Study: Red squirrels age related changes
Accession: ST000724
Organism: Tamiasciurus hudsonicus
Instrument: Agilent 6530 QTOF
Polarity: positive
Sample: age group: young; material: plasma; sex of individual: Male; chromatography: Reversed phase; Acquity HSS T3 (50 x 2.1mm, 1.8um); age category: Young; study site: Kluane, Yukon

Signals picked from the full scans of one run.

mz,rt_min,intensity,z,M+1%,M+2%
347.186,15.22,5.6e3,1,24,-
329.159,15.22,5.2e3,-,-,-
231.159,15.22,1.3e4,1,17,-
315.113,15.22,1.1e4,-,-,-
248.186,15.22,8.5e3,-,-,-
135.057,15.23,8.3e3,-,-,-
195.137,15.23,4.3e3,-,-,-
331.086,15.23,4.0e3,-,-,-
250.137,15.23,3.1e3,-,-,-
361.202,15.24,4.3e3,-,-,-
533.239,15.27,4.1e3,1,35,-
293.174,15.29,3.0e3,-,-,-
211.137,15.29,3.0e3,-,-,-
143.960,15.30,6.8e3,-,-,-
384.237,15.33,3.0e3,-,-,-
344.244,15.35,1.2e4,1,21,6
517.941,15.36,2.7e3,-,-,-
137.131,15.37,2.7e3,1,17,-
149.004,15.37,3.2e3,-,-,-
353.160,15.38,6.1e3,1,19,-
315.172,15.41,3.6e3,1,27,-
180.136,15.44,1.1e4,1,14,-
184.989,15.45,5.8e3,-,-,-
255.158,15.45,4.4e3,-,-,-
267.161,15.47,2.9e3,-,-,-
328.249,15.49,1.2e4,-,-,-
143.964,15.49,5.8e3,-,-,-
333.207,15.49,3.8e3,1,27,-
207.136,15.55,5.8e3,1,18,-
295.153,15.57,4.8e3,1,17,-
233.152,15.58,8.9e3,1,16,-
194.117,15.58,3.1e3,-,-,-
387.215,15.59,1.1e4,1,26,-
193.158,15.59,4.4e3,-,-,-
110.009,15.60,4.3e3,-,-,-
365.232,15.60,3.6e3,1,32,21
515.286,15.61,1.2e4,1,34,9
347.223,15.61,7.5e3,1,28,-
391.210,15.61,4.7e3,-,-,-
321.241,15.61,3.4e3,-,-,-
369.204,15.61,2.8e3,1,33,-
221.115,15.61,2.8e3,-,-,-
537.268,15.62,6.7e3,1,36,13
315.135,15.62,3.1e3,1,24,-
247.131,15.64,3.2e3,-,-,-
225.146,15.64,2.9e3,-,-,-
247.134,15.65,3.2e3,-,-,-
547.289,15.66,2.8e3,3,60,-
547.279,15.68,3.0e3,1,26,-
251.127,15.72,9.3e3,-,-,-
415.197,15.73,2.8e3,-,-,-
302.233,15.75,4.4e3,-,-,-
480.277,15.75,3.2e3,-,-,-
381.154,15.77,4.8e3,-,-,-
249.148,15.77,4.6e3,-,-,-
465.174,15.77,8.1e3,1,28,-
347.220,15.77,3.1e3,-,-,-
425.194,15.77,2.7e3,-,-,-
387.214,15.78,1.4e4,1,25,-
365.232,15.78,4.3e3,1,26,-
202.126,15.78,3.0e3,-,-,-
535.251,15.80,6.0e3,1,29,-
411.199,15.80,4.1e3,-,-,-
315.135,15.81,6.9e3,-,-,-
337.237,15.81,5.2e3,1,25,-
513.269,15.81,3.5e3,-,-,-
510.327,15.82,6.0e3,1,34,-
177.164,15.83,4.7e3,-,-,-
195.174,15.83,4.0e3,1,21,-
451.195,15.84,4.5e3,1,21,-
306.174,15.84,3.6e3,-,-,-
85.066,15.86,4.1e3,-,-,-
341.160,15.86,2.9e3,1,26,-
181.123,15.87,5.4e3,-,-,-
341.163,15.87,2.9e3,-,-,-
211.131,15.91,1.3e4,1,11,-
171.139,15.91,4.0e3,1,20,-
257.154,15.92,5.2e3,1,22,-
533.238,15.92,3.3e3,-,-,-
257.157,15.93,5.3e3,1,21,-
335.222,15.94,5.0e3,-,-,-
387.215,15.96,5.0e3,1,32,-
143.959,15.98,6.2e3,-,-,-
519.257,16.01,6.1e3,1,29,-
509.354,16.01,3.1e3,1,42,-
479.264,16.02,9.2e3,1,32,-
303.232,16.02,6.6e3,1,27,-
537.267,16.02,3.5e3,1,38,-
228.166,16.02,2.8e3,-,-,-
225.146,16.05,4.0e3,-,-,-
231.101,16.05,3.3e3,-,-,-
209.116,16.06,1.7e4,1,13,-
271.087,16.06,1.6e4,-,-,-
272.079,16.06,6.0e3,1,20,-
245.115,16.06,5.9e3,1,19,-
353.161,16.06,4.9e3,1,24,-
419.241,16.07,9.5e3,-,-,-
206.108,16.07,6.0e3,2,25,-
266.107,16.07,4.0e3,-,-,-
57.071,16.07,3.7e3,-,-,-
